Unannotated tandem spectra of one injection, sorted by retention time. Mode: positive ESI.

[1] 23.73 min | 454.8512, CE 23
m/z 87.9814   80 / 143.1645   100 / 146.9649   77 / 228.2625   79

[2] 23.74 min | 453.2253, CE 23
m/z 79.0221   28 / 118.9764   32 / 123.0109   35 / 318.9386   32 / 340.7705   30 / 453.2239   100

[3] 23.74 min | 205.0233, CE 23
m/z 88.9781   14 / 144.8182   14 / 205.0231   100

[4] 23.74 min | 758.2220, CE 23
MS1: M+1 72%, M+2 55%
m/z 99.0811   4 / 149.0451   7 / 167.0556   14 / 203.0855   25 / 221.0850   16 / 225.0434   11 / 239.0948   23 / 281.0509   35 / 295.1036   9 / 299.0617   100 / 341.0192   9 / 355.0700   42 / 359.0283   41 / 415.0370   44 / 429.0885   58 / 503.1072   60 / 561.3384   5 / 758.2213   7

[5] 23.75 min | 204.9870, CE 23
m/z 88.9781   17 / 189.0623   11 / 204.9868   100

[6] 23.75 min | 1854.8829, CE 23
m/z 169.5893   83 / 221.2215   74 / 337.2838   95 / 395.7052   81 / 590.6453   84 / 700.6924   97 / 1828.2947   100

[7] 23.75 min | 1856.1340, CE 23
m/z 179.5516   81 / 347.4657   90 / 813.7625   95 / 866.0966   94 / 1231.7028   100 / 1375.3661   86

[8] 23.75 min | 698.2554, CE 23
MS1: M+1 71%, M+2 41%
m/z 80.9477   40 / 169.9805   49 / 201.0693   43 / 202.0660   62 / 239.0948   100 / 258.2496   42 / 295.1031   64 / 299.0627   43 / 369.1215   86 / 382.0792   44 / 397.9188   38 / 450.9729   45 / 509.0829   42 / 561.0153   41

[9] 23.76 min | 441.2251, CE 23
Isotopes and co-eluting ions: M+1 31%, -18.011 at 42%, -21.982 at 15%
m/z 79.9303   4 / 146.8705   4 / 178.1854   4 / 185.0808   4 / 218.2229   4 / 247.0057   4 / 384.3011   4 / 409.4220   4 / 441.2246   100

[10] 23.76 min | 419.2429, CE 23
m/z 71.8964   65 / 91.8661   75 / 185.7937   78 / 350.8923   100

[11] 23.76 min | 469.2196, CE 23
m/z 89.0081   21 / 92.8683   21 / 152.0298   27 / 167.0138   26 / 171.8523   23 / 205.8348   20 / 207.1193   20 / 463.2996   28 / 469.2211   100

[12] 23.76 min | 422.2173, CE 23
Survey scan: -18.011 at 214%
m/z 79.0733   77 / 167.1446   84 / 177.1475   92 / 213.9905   100 / 285.0341   98

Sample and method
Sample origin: Homo sapiens
Acquired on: Thermo Orbitrap Exploris 240
Preparation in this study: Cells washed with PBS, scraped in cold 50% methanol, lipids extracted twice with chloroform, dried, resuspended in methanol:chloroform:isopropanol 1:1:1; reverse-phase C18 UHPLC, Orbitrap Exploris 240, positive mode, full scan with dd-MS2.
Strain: HFF-hTERT fibroblasts
Time: 24 hours post infection
Material: cultured fibroblast cells
Treatment: HCMV infection (TB40/E-GFP)
Run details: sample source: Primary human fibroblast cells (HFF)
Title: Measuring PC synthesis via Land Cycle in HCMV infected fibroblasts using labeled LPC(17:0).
